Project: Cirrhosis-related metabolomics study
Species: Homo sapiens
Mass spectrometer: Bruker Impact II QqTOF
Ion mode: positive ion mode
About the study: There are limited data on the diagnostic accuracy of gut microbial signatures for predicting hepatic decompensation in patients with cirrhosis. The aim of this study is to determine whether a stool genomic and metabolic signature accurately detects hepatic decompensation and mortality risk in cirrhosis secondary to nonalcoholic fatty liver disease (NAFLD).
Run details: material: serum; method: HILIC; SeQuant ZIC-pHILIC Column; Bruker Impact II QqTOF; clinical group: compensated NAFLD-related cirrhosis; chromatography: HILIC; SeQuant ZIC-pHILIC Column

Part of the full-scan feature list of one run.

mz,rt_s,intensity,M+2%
153.071,289,4.6e3,-
189.118,292,1.2e4,-
203.098,292,6.2e3,-
583.263,292,6.1e3,-
601.342,295,2.6e3,-
223.124,298,3.6e3,-
253.135,307,5.6e3,-
173.123,307,4.1e3,-
270.162,307,2.7e3,-
180.071,318,1.2e4,-
105.038,318,6.7e3,-
155.112,318,5.7e3,-
450.329,321,1.2e4,-
945.663,321,1.2e4,25
191.133,321,3.4e3,-
973.693,321,3.2e3,-
467.356,321,3.0e3,-
422.199,321,2.7e3,-
432.317,321,2.6e3,-
692.457,324,7.6e3,-
485.268,324,6.3e3,-
301.125,324,3.0e3,-
132.106,324,2.8e3,-
243.140,327,5.5e4,-
758.577,327,7.0e3,-
197.134,327,2.9e3,-
209.107,330,6.7e3,-
277.125,330,6.1e3,-
760.592,330,3.6e3,-
782.573,330,3.3e3,-
806.572,330,2.9e3,-
703.582,333,1.2e4,15
701.567,333,4.3e3,-
546.363,336,8.7e3,-
568.348,336,4.7e3,-
496.347,339,1.1e6,4
991.682,339,2.3e5,17
524.379,339,1.8e5,6
522.363,339,7.1e4,-
520.347,339,5.6e4,-
494.332,339,2.4e4,-
544.348,339,1.5e4,-
989.666,339,1.3e4,-
510.363,339,1.3e4,-
963.652,339,1.3e4,-
508.384,339,8.3e3,-
480.353,339,6.4e3,-
1003.714,339,5.7e3,-
961.659,339,4.5e3,-
975.682,339,4.0e3,-
468.316,342,2.2e4,5
482.332,342,1.8e4,7
482.368,342,1.7e4,-
560.342,342,5.2e3,-
562.358,342,3.8e3,-
478.301,342,3.5e3,-
466.327,342,3.4e3,-
584.343,342,2.9e3,-
480.317,342,2.6e3,-
977.672,345,1.2e4,22
454.300,345,8.9e3,-
536.343,345,7.4e3,-
300.163,345,4.3e3,-
73.068,345,3.0e3,-
906.593,348,4.4e3,-
930.593,348,4.0e3,-
512.343,348,3.8e3,-
393.248,351,4.5e3,-
932.606,351,2.6e3,-
167.062,354,4.2e3,-
931.593,357,2.6e3,-
411.258,363,3.6e3,-
452.285,371,4.4e3,-
428.285,371,3.9e3,-
435.258,380,4.8e3,-
120.070,392,4.3e3,-
518.331,395,3.0e3,-
240.108,400,5.2e3,-
181.058,415,1.0e4,-
201.093,418,9.2e3,-
114.059,418,3.7e3,-
113.039,420,9.7e3,-
245.083,420,3.4e3,-
137.051,426,1.8e5,-
121.077,429,1.4e4,-
471.291,432,4.0e3,-
495.290,432,3.0e3,-
247.150,438,1.1e4,-
153.046,438,1.1e4,-
199.088,438,4.4e3,-
181.077,438,4.1e3,-
130.055,461,4.7e5,1
84.048,461,2.5e4,-
259.099,461,2.2e4,-
152.037,461,1.3e4,-
178.092,461,5.4e3,-
191.054,461,2.6e3,-
158.123,464,1.6e4,-
132.107,472,5.6e3,-
144.107,477,6.7e4,-
130.091,480,1.4e4,-
187.077,482,7.9e4,2
373.143,482,1.6e4,-
76.043,482,2.8e3,-
118.091,491,1.3e6,-
235.171,491,1.4e5,2
182.108,491,1.6e4,-
245.083,494,4.9e3,-
209.061,497,2.8e3,-
130.091,501,4.0e4,-
84.085,501,3.2e3,-
258.115,501,1.3e4,-
261.151,512,6.9e3,-
160.102,512,5.6e3,-
295.135,512,3.1e3,-
138.060,518,8.2e4,1
104.075,523,2.0e4,-
134.032,523,1.3e4,-
146.086,523,3.3e3,-
88.025,523,3.2e3,-
168.075,529,2.9e3,-
166.091,535,1.2e6,1
120.085,535,6.3e5,-
149.065,535,2.7e4,-
103.058,535,1.4e4,-
131.054,535,1.4e4,-
229.161,535,8.9e3,-
107.053,535,6.2e3,-
331.171,535,5.8e3,-
162.118,535,2.9e3,-
376.149,538,1.3e4,8
212.101,541,6.8e4,5
116.075,544,1.8e6,1
70.069,544,1.1e5,-
231.140,544,1.6e4,-
327.165,544,1.2e4,-
138.057,544,8.6e3,-
148.102,549,1.9e4,-
74.027,549,3.7e3,-
155.015,549,3.0e3,-
132.107,555,1.5e6,1
86.100,555,6.9e5,-
150.063,555,2.4e5,4
133.037,555,5.7e4,4
104.057,555,4.6e4,5
130.091,555,2.7e4,13
119.021,555,1.1e4,-
102.059,555,5.4e3,-
136.048,555,3.0e3,-
518.179,555,2.7e3,-
312.172,558,7.1e3,-
500.223,558,4.3e3,-
189.129,561,1.2e4,-
703.583,561,1.2e4,18
247.136,561,5.3e3,-
786.608,561,4.3e3,24
209.098,564,2.0e4,-
223.099,564,1.6e4,-
758.578,564,8.1e3,-
192.071,564,7.7e3,-
760.591,564,4.9e3,-
784.591,564,2.8e3,-
175.113,567,5.5e4,-
134.086,567,2.7e3,-
118.091,570,8.8e5,-
205.103,570,6.1e5,-
182.087,570,5.4e5,-
188.076,570,3.8e5,-
72.084,570,3.4e5,-
258.117,570,1.4e5,-
165.060,570,1.2e5,-
136.081,570,9.1e4,-
186.119,570,1.7e4,-
146.065,570,1.6e4,-
370.302,570,3.1e3,-
114.071,573,6.7e5,-
246.213,573,2.0e5,-
198.103,573,7.1e4,-
163.066,573,1.5e4,-
229.161,573,1.3e4,-
145.055,573,9.2e3,-
298.354,573,4.6e3,-
85.032,573,3.5e3,-
132.082,576,9.1e4,-
180.092,576,3.5e4,-
162.082,576,3.3e3,-
127.044,576,2.9e3,-
104.111,581,1.2e6,-
207.213,581,3.2e4,-
154.064,582,2.7e3,-
129.071,585,6.1e4,-
227.095,585,7.4e3,-
203.058,588,2.9e4,-
383.123,588,9.8e3,-
90.059,591,2.1e5,-
166.059,591,2.0e4,-
205.113,591,1.9e4,-
270.125,591,1.0e4,-
187.102,591,6.7e3,-
169.091,591,3.9e3,-
